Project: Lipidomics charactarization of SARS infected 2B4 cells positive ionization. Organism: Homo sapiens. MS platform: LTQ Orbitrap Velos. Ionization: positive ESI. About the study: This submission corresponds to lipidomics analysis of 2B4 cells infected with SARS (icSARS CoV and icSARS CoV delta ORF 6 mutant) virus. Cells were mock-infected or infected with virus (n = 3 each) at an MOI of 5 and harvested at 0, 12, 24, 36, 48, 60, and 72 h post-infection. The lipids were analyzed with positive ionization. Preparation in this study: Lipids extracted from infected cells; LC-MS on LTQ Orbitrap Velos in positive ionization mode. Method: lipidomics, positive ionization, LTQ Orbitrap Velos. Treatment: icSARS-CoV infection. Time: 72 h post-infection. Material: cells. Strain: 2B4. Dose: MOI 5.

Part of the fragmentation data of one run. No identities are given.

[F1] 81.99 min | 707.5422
166.1031(44)
184.0321(999)
185.1205(168)
395.3629(38)
561.6080(53)
566.6234(45)
572.9487(71)
576.4772(41)
580.5134(40)
581.4382(61)
583.6430(57)
592.5160(114)
631.6031(51)
679.1641(31)
689.8080(162)

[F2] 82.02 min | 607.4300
247.2299(44)
265.2449(167)
266.2318(131)
267.2616(102)
268.2942(40)
321.3496(31)
341.3080(32)
495.3473(116)
551.3764(999)
588.7062(30)
589.6530(44)
598.7283(78)

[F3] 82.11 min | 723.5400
299.2214(30)
364.3998(83)
365.3488(82)
577.6072(65)
588.6762(31)
597.4819(52)
599.5529(999)
600.4182(48)
608.5262(50)
625.7537(74)
654.1252(31)
664.5098(106)
705.7914(57)
706.6406(238)

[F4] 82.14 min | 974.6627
216.1304(95)
282.2416(421)
285.1001(81)
289.9135(109)
353.4268(162)
569.3117(173)
619.8163(258)
625.6705(279)
627.6056(999)
643.9186(355)
654.6952(85)
655.6050(441)
671.7535(122)
672.5938(232)
703.8873(541)
710.5496(284)
776.5254(563)
789.3232(411)
790.7175(213)
838.7393(421)
843.7499(437)
889.6004(240)
914.7742(224)

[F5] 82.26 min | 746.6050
184.0154(999)
605.5925(960)
703.6363(116)

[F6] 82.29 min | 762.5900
184.0087(999)
184.9953(240)
186.0313(85)
378.3870(50)
385.3748(40)
577.6683(196)
621.7037(48)
744.4752(36)

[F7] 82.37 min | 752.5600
361.2419(237)
364.2516(173)
389.3307(89)
392.3002(999)
611.6292(155)
709.5891(83)
734.6652(256)

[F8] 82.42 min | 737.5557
154.9305(113)
184.1109(180)
185.1481(98)
211.1844(74)
263.1970(999)
285.1973(53)
327.2909(63)
376.0732(49)
378.2693(56)
385.3545(40)
473.2978(60)
475.4510(104)
481.5245(64)
501.4945(38)
509.5748(88)
519.4693(48)
585.4874(45)
591.6656(226)
601.0002(60)
601.7011(85)
602.6961(74)
603.6285(41)
606.5434(72)
608.5963(47)
611.5988(166)
613.6270(545)
622.2805(85)
652.7957(49)
663.4932(554)
664.4643(62)
692.6073(43)
693.7302(70)
695.6910(147)
704.6067(62)
719.2203(139)
720.2581(103)

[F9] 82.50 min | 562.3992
133.1612(52)
135.8958(73)
137.1600(53)
138.1538(64)
163.0858(119)
207.0254(54)
226.2390(51)
253.0661(66)
265.2112(48)
270.1722(123)
276.2466(94)
279.3435(89)
280.2762(297)
296.3000(81)
303.9929(64)
350.2835(130)
351.1974(48)
364.3711(53)
380.2490(121)
418.4278(80)
425.4161(53)
469.4227(52)
475.3235(279)
492.4111(279)
502.3446(204)
508.4754(58)
513.5061(67)
517.6066(88)
518.5065(196)
520.5833(104)
526.4115(182)
527.4168(117)
534.9487(179)
539.9738(172)
544.5652(999)
545.5327(245)

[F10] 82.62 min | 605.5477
135.0697(62)
137.1159(62)
149.0497(65)
151.1002(63)
163.1566(52)
165.1520(48)
247.2465(282)
265.1888(999)
266.2119(141)
267.2062(367)
293.2812(41)
321.2903(246)
323.3701(43)
341.3744(146)
531.5977(213)
549.4317(58)
587.4613(87)
588.4885(48)

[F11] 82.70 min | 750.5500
184.1064(43)
359.4089(54)
361.3246(96)
364.2509(999)
386.2906(50)
387.2747(475)
390.2621(603)
392.2872(271)
609.6238(189)
626.7040(108)
707.6182(144)
732.6220(345)

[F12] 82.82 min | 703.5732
184.0053(999)
339.3770(34)
340.3293(57)
364.2451(205)
365.2299(184)
685.5875(221)

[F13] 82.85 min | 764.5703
183.9621(177)
185.0477(145)
186.0760(83)
327.3760(79)
337.3538(44)
378.2675(86)
387.4770(218)
404.4620(51)
441.3255(49)
462.4968(59)
475.4074(33)
477.3572(49)
493.5030(178)
499.1110(46)
521.5181(69)
524.4376(34)
579.3491(159)
611.3593(46)
623.6024(999)
626.9052(32)
640.5588(86)
641.6218(55)
649.4659(53)
663.3785(41)
677.7567(59)
692.4890(78)
705.5734(297)
718.8058(62)
722.4673(60)
729.2569(41)
745.8624(73)
747.7476(61)

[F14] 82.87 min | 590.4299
265.3071(40)
529.5833(79)
530.5778(32)
548.8982(37)
572.6619(163)
573.5121(999)

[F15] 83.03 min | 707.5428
184.0252(999)
185.0665(200)
561.7311(52)
566.7219(37)
580.4016(36)
581.4518(92)
583.5252(116)
592.3893(107)
595.6586(32)
689.6469(35)

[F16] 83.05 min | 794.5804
184.0200(965)
185.1744(33)
199.0032(66)
264.3010(201)
363.4210(39)
437.2944(82)
457.2883(205)
458.2697(33)
459.3345(37)
463.1376(46)
466.3281(33)
495.5092(229)
509.5792(41)
520.6743(39)
521.6096(331)
523.5279(843)
526.4414(68)
533.1318(39)
535.6467(133)
537.4547(105)
549.0283(46)
549.6910(345)
550.9390(43)
551.5878(39)
577.5906(68)
614.6654(253)
632.6631(59)
653.7394(999)
679.5232(52)
700.3971(33)
734.6553(62)
735.6616(902)
736.8654(68)
751.5866(86)
759.6981(40)
777.6602(142)

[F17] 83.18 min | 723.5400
249.2380(68)
357.3607(38)
364.3469(167)
577.5886(83)
597.5333(98)
599.5905(999)
608.4826(47)
625.6719(80)
664.5204(130)
679.6125(49)
706.2543(216)

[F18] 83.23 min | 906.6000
184.1838(161)
265.0955(50)
283.0825(68)
287.0519(366)
578.2907(89)
579.7189(97)
591.5721(49)
599.8614(74)
604.7194(117)
605.6914(621)
606.6818(420)
607.7433(533)
621.9761(77)
622.8436(49)
624.8135(81)
627.6022(138)
633.7280(145)
635.8590(43)
645.8984(280)
646.6511(803)
648.7601(110)
649.6337(114)
681.7094(85)
746.6915(68)
747.6285(336)
759.6956(93)
770.7577(265)
780.0194(81)
782.7642(69)
786.6127(43)
819.5870(125)
821.6267(999)
847.9386(151)
881.6810(149)
888.8841(96)
889.8344(274)

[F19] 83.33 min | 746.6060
184.0387(999)
605.6063(895)
703.4961(132)

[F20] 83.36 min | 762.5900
184.0184(999)
185.0334(238)
186.0249(102)
378.3430(38)
577.6564(263)
744.3232(60)

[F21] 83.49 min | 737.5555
263.2701(999)
285.2291(47)
319.3064(38)
347.2749(46)
377.3485(36)
379.3044(46)
387.4291(41)
401.3015(35)
475.5653(202)
494.7264(70)
519.3917(72)
520.6580(41)
548.5157(85)
583.6937(36)
586.0752(52)
591.6667(147)
597.3737(60)
599.7009(44)
601.4946(56)
602.6243(46)
613.6601(211)
625.6371(41)
639.7900(32)
650.2368(38)
651.5221(66)
663.5820(382)
664.5048(31)
694.9388(130)
715.5861(60)
719.8057(115)
720.6136(114)

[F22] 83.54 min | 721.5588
184.0459(999)
185.0912(121)
469.2982(54)
580.5748(75)
595.4507(314)
596.4058(38)
597.6566(86)
605.8710(57)
606.5170(323)
661.5159(214)
677.4880(45)
692.0604(33)
703.5479(60)
704.5996(239)
709.6330(46)

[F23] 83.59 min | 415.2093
119.0650(999)
127.0309(70)
133.0192(68)
277.0942(101)
279.2739(47)
295.1095(283)
397.3430(49)

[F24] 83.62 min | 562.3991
132.0293(73)
146.0735(67)
147.1131(129)
179.1547(49)
193.1571(88)
253.1248(69)
256.1891(48)
262.3175(124)
274.3124(65)
278.2285(126)
279.1974(248)
280.2624(216)
283.2635(61)
288.3531(314)
299.3701(73)
303.1103(106)
309.2865(134)
310.2188(49)
326.3811(51)
362.3653(47)
380.2068(242)
394.4497(73)
413.3196(65)
426.0084(62)
432.3604(324)
475.3307(93)
478.5387(52)
484.4396(150)
498.4110(75)
503.4849(116)
504.8299(113)
506.8774(69)
527.4308(115)
534.2496(97)
544.6065(999)
545.3737(751)

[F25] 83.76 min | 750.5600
184.0856(42)
266.3341(34)
361.2699(214)
364.2615(999)
365.3658(75)
387.3313(380)
390.3446(500)
392.3727(215)
609.6270(231)
626.6613(47)
707.5661(88)
732.5908(271)

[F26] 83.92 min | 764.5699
184.0722(221)
186.1213(86)
280.6914(124)
361.3322(50)
378.3854(200)
404.4070(154)
406.3977(66)
463.4245(33)
467.4258(55)
477.2657(55)
491.4950(36)
493.5154(227)
507.6895(38)
510.6804(37)
521.6061(140)
524.3314(30)
533.4336(47)
547.4276(104)
579.6774(105)
605.6541(90)
607.6052(36)
623.6118(999)
625.7971(85)
628.7543(49)
631.5590(77)
640.7218(49)
665.6514(53)
679.3586(48)
683.2803(36)
690.5582(49)
704.4576(56)
705.6903(154)
721.5582(118)
746.6795(153)
747.6191(112)

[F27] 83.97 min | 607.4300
248.2076(33)
265.2986(120)
266.2766(129)
267.2310(76)
268.3249(44)
321.2703(53)
495.3482(100)
551.3250(999)
589.0487(43)
598.5721(32)

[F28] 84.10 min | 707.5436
184.0020(999)
185.1182(259)
186.0685(99)
381.3514(61)
493.5767(48)
561.6315(77)
573.2826(32)
580.5182(86)
581.5976(149)
583.6284(52)
592.2394(61)
595.8798(59)
599.7859(42)
606.5219(79)
647.6249(46)
689.5410(169)

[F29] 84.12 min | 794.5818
184.0073(999)
185.0073(32)
264.2621(56)
439.2829(38)
457.2925(113)
459.3998(77)
464.4043(32)
493.5233(38)
495.5302(150)
509.7201(32)
521.5466(380)
522.4847(84)
523.4855(716)
535.5756(113)
537.5541(42)
549.5567(335)
551.5356(110)
554.3988(38)
563.5856(37)
577.6316(68)
581.5867(34)
614.6621(207)
616.7894(54)
622.6737(37)
623.6461(70)
632.5391(71)
636.1010(33)
653.6536(769)
670.7773(33)
735.5516(619)
736.5441(84)
759.5820(31)
776.9940(81)
777.7190(194)

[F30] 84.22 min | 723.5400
184.1157(32)
186.0838(33)
249.2201(31)
356.2673(36)
359.2925(38)
360.4274(56)
362.3029(77)
364.3605(172)
572.1807(40)
577.9045(36)
582.5561(56)
596.5797(48)
599.6470(999)
600.6512(57)
607.9231(48)
608.5594(46)
625.6532(79)
663.4556(37)
664.6437(73)
674.6854(34)
705.6529(77)
706.5444(206)
707.3285(35)
714.9413(80)

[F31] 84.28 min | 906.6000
283.1035(52)
287.0757(307)
288.0848(103)
288.9457(56)
372.3688(70)
400.2659(120)
524.8043(139)
527.4290(89)
535.4524(46)
577.7041(81)
578.6167(63)
579.4891(56)
581.7252(60)
599.6922(58)
600.6718(67)
605.7053(358)
606.8128(179)
607.6835(523)
621.5894(106)
624.4885(234)
627.6646(100)
632.6088(102)
633.7728(236)
646.6014(438)
647.2593(37)
650.4340(91)
681.7460(56)
761.7106(57)
770.7178(166)
775.9590(159)
790.5052(61)
821.6880(999)
847.9288(126)
860.5528(89)
888.8814(216)
889.9215(225)

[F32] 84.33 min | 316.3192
106.1243(138)
162.0982(299)
168.0559(178)
171.1536(105)
187.1772(116)
190.0700(92)
252.1827(93)
257.2626(315)
260.2610(179)
270.2963(822)
274.1127(486)
298.3548(999)

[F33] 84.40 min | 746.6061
184.0148(999)
605.6205(902)
703.5376(106)

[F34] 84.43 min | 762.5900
184.0041(999)
185.0473(193)
186.1037(57)
378.2692(67)
577.6367(217)
621.5689(45)
744.6743(45)

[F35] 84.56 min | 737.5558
173.0701(93)
184.0567(65)
190.9596(89)
210.9193(179)
245.3033(83)
263.2714(999)
309.2792(95)
424.1049(67)
437.2297(93)
457.4503(76)
475.3301(188)
498.5719(59)
519.4368(241)
537.4332(61)
559.4502(66)
579.8060(62)
591.7405(348)
596.5963(170)
601.4702(138)
602.6800(75)
608.7347(79)
611.4543(92)
613.5450(352)
622.4186(89)
625.6127(131)
650.8159(132)
663.6318(456)
677.5156(93)
678.6381(215)
681.4580(90)
693.7124(82)
698.8857(109)
701.5046(98)
719.6195(96)
720.6163(93)
727.9396(72)

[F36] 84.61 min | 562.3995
136.0404(91)
154.1276(79)
221.2279(72)
222.1627(119)
233.2457(67)
241.2948(92)
247.0926(107)
249.0418(95)
251.3061(69)
253.1564(153)
279.2292(149)
280.2974(223)
283.2486(52)
285.1509(91)
289.3143(251)
292.1769(50)
296.2239(105)
303.3474(90)
340.9434(81)
353.3045(65)
377.4300(149)
416.2828(117)
422.3381(106)
436.3864(50)
462.5205(55)
463.4724(92)
473.3793(64)
475.4228(71)
480.1859(54)
485.2593(51)
497.8666(144)
502.4709(302)
534.9689(89)
544.4768(999)
545.4293(313)
553.8728(263)

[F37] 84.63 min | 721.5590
183.9826(999)
185.0225(213)
247.2851(30)
469.3002(53)
493.7011(37)
580.5394(124)
592.5977(53)
593.4512(41)
595.3429(586)
606.3197(633)
606.9811(61)
608.3347(32)
661.5434(286)
675.6599(72)
703.8149(151)
704.5729(267)

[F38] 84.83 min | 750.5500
184.1043(47)
359.1678(59)
361.3485(119)
364.2739(999)
365.2520(41)
387.3142(408)
390.3259(536)
391.2968(35)
392.3073(186)
609.6415(184)
626.6366(61)
707.7294(99)
732.6320(309)

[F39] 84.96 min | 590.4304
255.1408(42)
321.2237(34)
327.3916(36)
485.5291(30)
530.0066(42)
530.6609(32)
572.7589(292)
573.4493(999)
574.8795(36)

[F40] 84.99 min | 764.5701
183.9886(333)
184.9949(49)
186.0557(65)
280.7195(34)
283.3448(31)
324.3540(46)
378.2582(183)
379.3328(34)
437.2036(49)
465.4561(67)
466.2761(49)
493.5267(193)
495.5043(40)
507.4357(36)
508.4320(38)
509.7531(35)
519.5085(45)
521.4827(86)
573.6399(44)
579.6616(151)
605.5950(31)
611.7746(41)
623.6232(999)
625.4424(40)
627.7030(47)
663.5460(128)
669.4262(56)
678.5223(38)
705.6637(128)
721.8069(98)
722.7682(47)
729.7877(38)
734.4415(51)
746.1227(34)
746.8109(292)
747.7045(92)
